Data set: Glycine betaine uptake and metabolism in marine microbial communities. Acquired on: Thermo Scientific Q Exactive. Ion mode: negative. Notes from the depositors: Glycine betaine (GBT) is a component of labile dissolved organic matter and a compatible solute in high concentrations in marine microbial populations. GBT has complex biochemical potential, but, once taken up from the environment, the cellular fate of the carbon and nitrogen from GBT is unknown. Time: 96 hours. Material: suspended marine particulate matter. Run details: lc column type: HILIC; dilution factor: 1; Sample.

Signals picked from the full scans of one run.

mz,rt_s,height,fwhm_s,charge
92.9588,586,2.1e5,62,-
211.9761,586,1.9e5,5,-
224.9714,586,1.8e5,6,-
226.9561,586,1.7e5,6,-
215.0324,587,2.3e5,7,-
159.9045,587,2.0e5,6,-
211.9635,587,1.7e5,5,-
152.9949,587,1.7e5,14,-
289.0696,587,1.6e5,10,-
94.9559,587,9.2e4,8,-
167.8360,588,5.0e5,7,-
171.8305,588,2.4e5,5,-
170.8325,588,2.1e5,7,-
172.8297,588,1.1e5,7,-
60.9668,589,5.6e5,15,-
61.0174,589,2.7e5,10,-
257.9391,589,2.0e5,16,-
168.8354,589,1.2e5,14,-
61.0166,590,4.1e5,6,-
193.9974,590,9.4e4,9,-
123.9009,591,3.3e5,5,-
105.0446,591,1.4e5,15,-
222.9703,591,9.8e4,6,-
116.9274,592,4.1e5,5,-
61.0269,592,2.5e5,6,-
168.0158,592,2.2e5,30,-
155.0204,592,1.4e5,11,-
87.0188,592,9.4e4,9,-
89.0232,593,9.7e4,6,-
253.0929,594,4.3e5,14,-
283.2644,594,4.1e5,93,-
61.0049,594,2.5e5,6,-
60.9792,594,2.2e5,14,-
73.0283,595,2.0e5,45,-
163.1171,595,9.5e4,11,-
61.0359,596,2.4e5,19,-
129.0910,597,1.2e5,25,-
162.9592,597,8.4e4,6,-
169.0082,598,2.3e5,22,-
188.9946,598,2.2e5,25,-
256.2363,598,1.3e5,30,-
206.9928,598,1.6e5,22,-
199.1698,598,1.2e5,6,-
187.0608,599,2.2e5,14,-
171.0668,600,3.7e5,8,-
118.0400,600,3.3e5,8,-
159.0667,600,3.0e5,11,-
61.9982,600,1.8e5,9,-
246.9856,600,1.3e5,22,-
105.0447,601,4.4e5,7,-
121.0508,601,4.2e5,8,-
92.0242,601,3.9e5,7,-
133.0509,601,3.3e5,5,-
163.0617,601,3.0e5,7,-
150.0664,601,3.0e5,30,-
134.0350,601,2.4e5,8,-
147.0666,601,2.1e5,6,-
189.0774,601,2.1e5,7,-
144.0558,601,2.0e5,6,-
186.0779,601,1.9e5,7,-
177.0774,601,1.6e5,6,-
99.0188,601,1.2e5,8,-
63.9994,602,1.5e5,11,-
228.0101,602,1.4e5,7,-
80.0105,602,1.3e5,19,-
92.0494,602,1.3e5,17,-
91.0209,603,2.2e5,92,-
112.9845,603,1.0e5,8,-
166.0535,604,4.8e5,55,-
120.0556,604,3.8e5,8,-
129.0183,604,3.5e5,13,-
162.0665,604,2.0e5,7,-
114.0185,606,1.4e5,21,-
125.8989,607,2.0e5,49,-
228.0066,607,1.9e5,27,-
85.0283,607,1.7e5,28,-
71.0126,608,4.2e5,16,-
157.1226,608,3.4e5,85,-
136.0323,608,2.4e5,17,-
101.0596,608,1.9e5,37,-
88.0028,608,1.1e5,21,-
60.8696,609,4.9e5,4,-
61.0359,609,3.0e5,73,-
87.0076,609,1.9e5,40,-
76.9687,609,1.8e5,37,-
117.0182,609,1.4e5,28,-
138.0187,610,1.0e5,10,-
60.9668,610,5.0e5,6,-
210.0591,610,1.8e5,25,-
111.0553,612,1.9e5,10,-
280.9058,612,1.1e5,10,-
82.0399,612,4.1e5,12,-
138.0662,612,2.7e5,9,-
147.0667,612,2.5e5,12,-
190.9745,612,1.2e5,14,-
115.0390,613,1.5e5,36,-
72.9919,613,1.1e5,15,-
172.9761,614,2.3e5,48,-
246.9300,614,1.6e5,34,-
180.9574,615,3.0e5,51,-
61.0087,615,1.5e5,13,-
162.9593,615,1.5e5,7,-
61.0168,616,4.2e5,16,-
191.0934,616,9.2e4,7,-
238.9486,617,2.3e5,41,-
206.9523,617,1.4e5,8,-
121.0508,618,5.5e5,5,-
148.0507,618,5.2e5,5,-
92.0242,618,5.0e5,6,-
118.0400,618,4.6e5,6,-
171.0669,618,4.5e5,6,-
157.0511,618,4.4e5,6,-
120.0556,618,4.2e5,5,-
68.0130,618,4.1e5,11,-
163.0617,618,3.9e5,6,-
159.0668,618,3.9e5,5,-
136.0506,618,3.9e5,11,-
134.0350,618,3.7e5,6,-
175.0619,618,3.4e5,6,-
122.0349,618,3.3e5,6,-
186.0780,618,3.2e5,5,-
162.0665,618,3.1e5,7,-
107.0240,618,3.0e5,6,-
133.0509,618,2.9e5,11,-
123.0554,618,2.9e5,13,-
149.0451,618,2.7e5,14,-
189.0775,618,2.7e5,6,-
107.0433,618,2.5e5,10,-
198.0780,618,2.2e5,8,-
177.0775,618,2.0e5,7,-
172.0622,618,1.9e5,8,-
161.0458,618,1.8e5,8,-
99.0188,618,1.8e5,13,-
74.0235,618,1.6e5,19,-
228.0093,618,1.5e5,4,-
171.1383,618,1.3e5,41,-
173.0459,618,1.2e5,7,-
116.9333,623,1.6e5,29,-
61.0268,623,3.0e5,40,-
78.9176,623,1.3e5,11,-
101.0233,623,8.1e4,9,-
214.9335,624,1.3e5,16,-
348.8698,625,1.6e5,53,-
133.9841,625,9.5e4,7,-
217.0481,627,3.0e5,19,-
219.0451,627,1.3e5,10,-
284.2674,627,1.1e5,7,-
92.0242,628,5.6e5,6,-
131.0353,628,5.0e5,6,-
68.0130,628,4.9e5,4,-
136.0506,628,4.6e5,8,-
159.0668,628,3.8e5,7,-
105.0446,628,3.7e5,8,-
134.0350,628,3.5e5,5,-
171.0668,628,3.5e5,5,-
150.0664,628,3.5e5,9,-
130.0400,628,3.0e5,5,-
173.0815,628,2.5e5,8,-
124.0506,628,2.0e5,23,-
114.0185,628,1.7e5,29,-
293.1761,628,1.2e5,23,-
117.0182,628,1.2e5,11,-
121.0509,629,3.7e5,5,-
118.0400,629,3.5e5,4,-
157.0511,629,3.1e5,5,-
60.9664,629,2.1e5,9,-
199.1697,629,9.6e4,5,-
171.1382,629,9.3e4,5,-
310.9768,629,8.7e4,6,-
267.0128,631,2.1e5,10,-
249.9702,631,1.6e5,144,-
267.0253,632,2.1e5,12,-
101.0232,633,1.3e5,33,-
337.9064,634,5.2e5,62,-
275.0752,634,1.9e5,15,-
289.0698,635,4.0e5,10,-
275.0625,635,1.9e5,9,-
291.0668,635,1.4e5,6,-
114.9351,636,2.0e5,8,-
80.0105,636,1.5e5,27,-
161.0451,636,1.3e5,29,-
61.9913,636,1.3e5,7,-
65.0133,637,5.8e5,5,-
87.0188,637,9.9e4,7,-
123.9010,638,4.3e5,70,-
134.9809,638,1.2e5,9,-
61.0100,639,1.4e5,7,-
61.0271,641,3.1e5,18,-
189.0773,641,7.5e4,8,-
60.9668,642,3.7e5,9,-
234.1346,642,2.1e5,13,-
194.9053,644,4.0e5,20,-
195.0507,645,2.3e5,10,-
174.9540,645,1.7e5,6,-
166.0220,645,1.5e5,10,-
293.1764,645,1.2e5,18,-
208.9343,646,3.4e5,8,-
157.0511,646,2.4e5,9,-
339.9045,646,2.4e5,50,-
173.9568,646,2.4e5,17,-
